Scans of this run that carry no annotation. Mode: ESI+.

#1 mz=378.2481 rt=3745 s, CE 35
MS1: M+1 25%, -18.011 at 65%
117.1192	79
122.8764	76
126.9936	56
165.2124	121
183.0863	145
199.1391	82
207.0063	150
225.1402	132
286.9042	178
288.7957	163
311.3569	44
343.1993	999
360.2624	248
361.1695	463

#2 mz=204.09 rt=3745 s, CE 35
83.8848	41
95.9279	122
113.9839	503
125.9959	494
126.9726	49
137.9813	230
143.9773	857
145.0403	57
150.0100	92
156.0307	208
162.0610	54
167.9993	999
186.0927	450

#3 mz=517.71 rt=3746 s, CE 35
206.1731	139
256.8255	276
333.2737	232
337.1312	142
341.1651	209
410.2016	287
431.4919	276
437.0704	89
446.2433	234
457.3246	310
470.2671	406
481.3155	970
482.5480	200
499.2308	999
500.1188	840
501.7645	157
508.1325	237
508.8170	392

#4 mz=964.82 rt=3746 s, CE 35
550.6165	738
595.6419	999
737.4998	269
900.7368	624

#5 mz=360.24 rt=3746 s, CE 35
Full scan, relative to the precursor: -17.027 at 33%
169.1392	185
192.9540	276
207.1609	165
221.2661	215
230.8618	181
237.2237	129
247.2549	107
271.2087	253
276.9719	98
297.0193	154
307.2458	529
311.2603	663
323.6952	220
324.8102	786
329.1253	384
341.2737	164
342.2245	999
343.2061	643

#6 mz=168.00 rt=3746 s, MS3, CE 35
107.7368	77
108.9248	135
109.9781	402
125.9780	999
127.0354	56
137.9467	253
140.0291	79
150.0814	410

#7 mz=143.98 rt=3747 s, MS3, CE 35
126.0333	999

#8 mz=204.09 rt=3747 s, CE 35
84.0591	63
95.9909	135
113.9015	443
126.0200	466
137.9661	236
143.9990	767
144.9588	40
149.8274	53
156.0390	199
167.9552	999
186.0558	470

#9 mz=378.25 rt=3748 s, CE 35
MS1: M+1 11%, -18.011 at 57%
136.9922	138
138.9891	116
141.1241	156
181.1652	128
187.1657	202
216.9243	199
241.1422	118
288.1029	135
296.8195	143
300.1226	198
311.2355	220
314.9053	125
329.1494	164
331.2145	138
342.1627	196
342.8496	281
360.0356	999
360.8498	210

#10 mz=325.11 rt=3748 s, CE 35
160.9998	58
163.0695	107
195.0864	66
216.8638	61
219.0950	65
235.0688	84
237.1728	85
239.2191	47
247.1075	59
268.1628	877
269.2485	999
279.2518	86
288.9788	218
307.2031	246

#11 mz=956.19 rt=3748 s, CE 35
576.6514	284
856.0320	130
857.4733	99
871.4247	347
898.8491	63
916.7858	999
917.5852	83
937.6686	146
941.1703	90
941.9414	143
953.0163	126

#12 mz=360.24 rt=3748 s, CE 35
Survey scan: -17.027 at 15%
145.0679	128
163.1213	108
180.9971	80
192.9207	71
214.0951	81
225.0685	126
235.2243	136
243.7282	76
265.1380	71
268.9799	86
275.2862	140
289.1393	295
293.1179	179
311.1448	424
324.8387	433
329.1724	338
342.1784	999
343.0085	561

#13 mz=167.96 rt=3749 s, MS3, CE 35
68.8042	74
110.0303	646
121.9010	41
125.9312	999
138.1093	183
140.0143	80
149.9559	219

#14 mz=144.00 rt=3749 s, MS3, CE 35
126.0602	999

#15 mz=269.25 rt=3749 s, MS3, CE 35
212.2235	86
213.1270	999
253.3356	81

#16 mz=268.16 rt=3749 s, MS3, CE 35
212.2161	999

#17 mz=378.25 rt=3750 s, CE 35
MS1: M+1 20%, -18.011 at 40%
124.9447	433
151.1154	389
197.2489	578
209.0239	367
218.0797	125
232.8340	561
299.3663	336
311.3776	797
336.9902	549
360.3509	999
361.2309	946

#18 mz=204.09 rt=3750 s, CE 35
95.8781	154
99.0509	61
113.9703	501
125.9780	380
126.9534	111
137.8848	321
144.0002	999
149.9309	47
156.0056	81
168.0319	695
186.0845	345

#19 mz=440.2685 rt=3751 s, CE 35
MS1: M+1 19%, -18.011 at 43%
145.0569	477
197.1100	569
256.9711	636
260.0524	754
326.7762	375
357.2344	613
366.0562	557
386.6816	387
405.1720	224
417.1561	999
421.2725	156
422.4472	690
423.1190	189

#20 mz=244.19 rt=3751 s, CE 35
226.1564	999

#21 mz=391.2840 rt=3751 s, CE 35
148.9369	581
149.9730	124
150.9682	193
156.8273	222
167.0333	609
177.2239	133
181.0791	209
195.2167	250
207.1407	315
278.8962	650
279.9400	578
291.7309	119
339.8448	324
343.0844	999
350.0423	116
356.9513	167
374.4355	513
375.1422	607

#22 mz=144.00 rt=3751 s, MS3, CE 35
125.9535	999

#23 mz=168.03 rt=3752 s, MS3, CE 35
97.8439	56
107.8156	143
109.9679	143
122.0250	165
125.8734	731
127.1703	47
137.7286	321
149.9869	999

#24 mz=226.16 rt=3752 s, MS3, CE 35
208.0918	999

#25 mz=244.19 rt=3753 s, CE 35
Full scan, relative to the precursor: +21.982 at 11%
226.1361	999

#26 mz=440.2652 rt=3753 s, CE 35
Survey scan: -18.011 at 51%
133.0115	156
145.0703	132
297.1378	223
348.1703	148
373.1596	156
380.3752	63
422.2761	999

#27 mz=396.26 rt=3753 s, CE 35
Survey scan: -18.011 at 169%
129.9352	247
133.0861	78
149.0337	44
230.7544	110
234.0664	120
253.0876	113
264.0146	57
293.2859	89
321.9091	57
338.3397	85
350.2542	215
366.2394	59
378.3307	999
379.3109	172
387.0022	116

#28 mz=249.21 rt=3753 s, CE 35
114.8980	105
116.9675	428
165.0524	142
170.9657	160
173.0785	999
189.1084	109
193.2428	76
230.9700	152

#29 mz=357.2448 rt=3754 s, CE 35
315.8219	83
339.2534	999

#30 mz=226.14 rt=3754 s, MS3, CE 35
208.1446	999

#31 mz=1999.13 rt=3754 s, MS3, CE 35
1940.4241	292
1945.1501	93
1948.7295	103
1949.9116	87
1962.5857	143
1964.0173	146
1969.9221	97
1979.1807	138
1981.8875	408
1983.0371	161
1985.2458	189
1986.9451	92
1987.8577	239
1992.6504	278
1994.4031	271
1995.2397	175
1996.0261	563
1997.5105	999

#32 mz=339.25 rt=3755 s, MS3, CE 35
189.2187	60
257.0424	46
321.2041	999

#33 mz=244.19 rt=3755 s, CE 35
226.1083	999

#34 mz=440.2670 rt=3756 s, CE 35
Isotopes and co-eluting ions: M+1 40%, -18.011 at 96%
137.0809	67
149.0231	96
152.9623	119
155.0980	124
195.0069	114
199.2211	217
255.2664	102
276.9809	142
279.1429	130
280.0143	90
309.3331	68
340.3629	84
351.2259	68
376.0395	74
387.1217	116
396.0559	280
409.2112	128
422.1590	999

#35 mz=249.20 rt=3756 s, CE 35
116.9808	65
173.0142	999
199.0406	45
200.0172	110
218.7939	54
220.9215	55
230.9733	235

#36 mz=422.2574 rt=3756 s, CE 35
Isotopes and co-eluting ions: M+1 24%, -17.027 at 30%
155.1237	113
198.8083	424
215.2038	325
219.1786	143
247.1687	200
253.9372	103
255.0633	295
267.0012	364
332.3685	117
337.1295	425
351.2558	166
355.1838	739
372.9262	230
386.8671	602
390.2690	163
391.1776	604
404.1299	936
405.0321	999

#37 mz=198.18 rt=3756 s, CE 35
68.9883	371
80.9414	485
82.8744	379
92.8705	181
94.9864	969
96.9944	683
99.9613	352
111.0336	305
114.1393	428
124.1065	208
135.1742	229
138.8969	160
152.0895	150
156.1026	174
163.1510	189
177.1804	152
179.9478	999
181.0879	612

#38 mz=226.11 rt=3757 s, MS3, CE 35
208.0581	999

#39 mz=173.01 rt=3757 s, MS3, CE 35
58.9422	992
114.9006	999

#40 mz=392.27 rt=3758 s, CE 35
137.0131	343
146.9545	188
149.0073	826
150.1648	557
156.9158	437
166.9608	761
181.0027	351
204.0797	415
206.8194	320
244.8513	302
262.0107	549
279.0707	999
280.1165	616
320.0925	218
347.3459	694
357.4159	443
361.1284	418
375.3095	198

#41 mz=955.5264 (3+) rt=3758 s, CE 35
1832.5663	264
1898.3378	329
1931.4386	285
1937.0466	488
1953.0994	571
1954.5575	294
1956.9485	247
1957.6951	494
1959.6633	313
1974.2235	186
1977.2921	297
1979.1415	207
1985.2789	277
1987.2511	190
1988.0328	999
1992.5348	369
1996.5248	303
1998.1334	282

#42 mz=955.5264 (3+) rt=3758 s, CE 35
1877.9104	331
1911.0579	340
1940.4489	213
1942.6306	629
1955.5797	162
1957.1346	297
1960.8879	999
1966.8025	152
1969.7638	400
1976.2850	239
1977.0409	717
1984.6071	448
1985.3186	267
1990.3104	245
1993.0002	209
1994.1381	242
1996.2123	157
1998.6545	156

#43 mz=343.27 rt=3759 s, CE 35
307.0887	41
325.2502	999

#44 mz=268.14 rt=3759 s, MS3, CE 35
212.0509	999
252.1679	76

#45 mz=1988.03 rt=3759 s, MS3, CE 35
1859.8210	127
1874.1799	268
1915.7302	123
1918.7405	180
1931.3542	392
1937.9910	80
1946.5344	180
1948.1624	66
1958.6938	133
1959.9509	166
1963.0520	999
1964.7332	121
1970.3035	69
1971.5051	99
1972.6360	485
1979.5979	496
1981.3367	72
1982.7122	211

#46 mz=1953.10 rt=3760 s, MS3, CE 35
1848.9243	588
1858.3826	261
1864.7266	386
1878.1550	692
1880.4158	999
1881.6646	618
1889.1060	389
1891.6436	479
1912.6467	989
1917.0496	332
1923.6755	300
1924.9973	703
1940.2375	339
1941.0371	351
1942.2625	388
1948.1147	419
1949.4807	698
1950.8323	264

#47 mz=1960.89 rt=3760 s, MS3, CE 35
1747.4841	129
1889.8049	305
1892.4348	203
1894.2561	999
1899.0964	77
1900.0730	83
1906.6624	123
1912.8157	149
1915.6855	203
1932.3752	95
1933.6353	191
1936.4895	189
1941.6890	132
1942.7727	77
1944.1240	135
1949.3259	148
1954.1528	716
1957.7014	73

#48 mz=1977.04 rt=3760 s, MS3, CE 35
1889.8789	150
1896.1150	184
1900.2141	154
1920.3167	109
1920.9998	216
1928.0134	138
1932.1282	185
1941.2024	137
1948.4773	212
1949.6177	500
1952.2498	95
1954.9590	204
1963.4353	147
1964.4573	460
1967.1809	999
1969.6719	98
1973.6709	231
1974.6897	111

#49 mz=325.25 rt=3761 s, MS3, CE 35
109.0004	184
129.1319	210
130.9944	172
141.0158	260
155.0518	272
159.3329	88
161.2491	91
181.0651	83
187.3534	63
191.1535	184
211.2603	82
240.4671	101
247.3734	999
288.9878	201
297.2962	63
307.2794	376
308.4830	190

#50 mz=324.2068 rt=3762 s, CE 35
268.2011	999

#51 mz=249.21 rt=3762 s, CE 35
115.0093	146
172.8959	999
174.9260	66
189.2236	81
192.9106	53
203.0992	46
221.0316	67
231.0747	324

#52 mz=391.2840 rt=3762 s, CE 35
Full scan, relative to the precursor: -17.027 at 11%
134.8766	227
139.0289	130
148.8951	208
149.8670	124
166.9158	569
247.1582	109
279.0635	196
280.1503	472
315.1040	130
325.1887	478
334.0528	157
341.1881	207
343.3182	999
349.2496	130
357.0499	324
361.3990	704
374.1822	277
375.1757	797

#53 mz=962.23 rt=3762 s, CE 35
920.0782	999

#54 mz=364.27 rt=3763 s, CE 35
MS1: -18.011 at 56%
109.0586	221
139.0378	130
167.0208	133
197.1006	167
203.2119	270
223.9414	203
245.2363	356
259.2023	180
277.2961	214
286.1747	111
297.9320	310
305.1562	834
306.0595	137
315.2828	408
329.2240	537
332.2995	116
345.9443	999
346.8826	870

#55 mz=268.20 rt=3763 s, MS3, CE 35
212.0361	999
252.1301	66

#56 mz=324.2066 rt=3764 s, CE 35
268.1697	999

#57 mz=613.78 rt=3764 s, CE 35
363.2393	205
365.1001	405
397.3679	199
471.2895	186
474.2061	169
511.0130	999
523.1161	441
526.1188	233
555.1592	379
576.2382	848
595.1924	936
599.8890	788

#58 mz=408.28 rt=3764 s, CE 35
133.0924	143
148.0402	147
157.0549	132
243.2011	175
278.0295	197
323.1192	316
359.0562	203
359.7591	365
362.8534	245
367.3357	513
390.2704	999
391.3134	860

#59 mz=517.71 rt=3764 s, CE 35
223.9678	342
327.3557	575
411.3506	377
473.3138	999
481.3215	315

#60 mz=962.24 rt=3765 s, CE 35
772.8755	999
893.0754	300
915.0055	732
924.1354	243
933.8913	929

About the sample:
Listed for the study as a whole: food metagenome, blank sample
MS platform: LTQ-FT (Thermo Fisher Scientific)
Sample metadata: organism: food metagenome; food: Lactic acid bacteria beverages
Title: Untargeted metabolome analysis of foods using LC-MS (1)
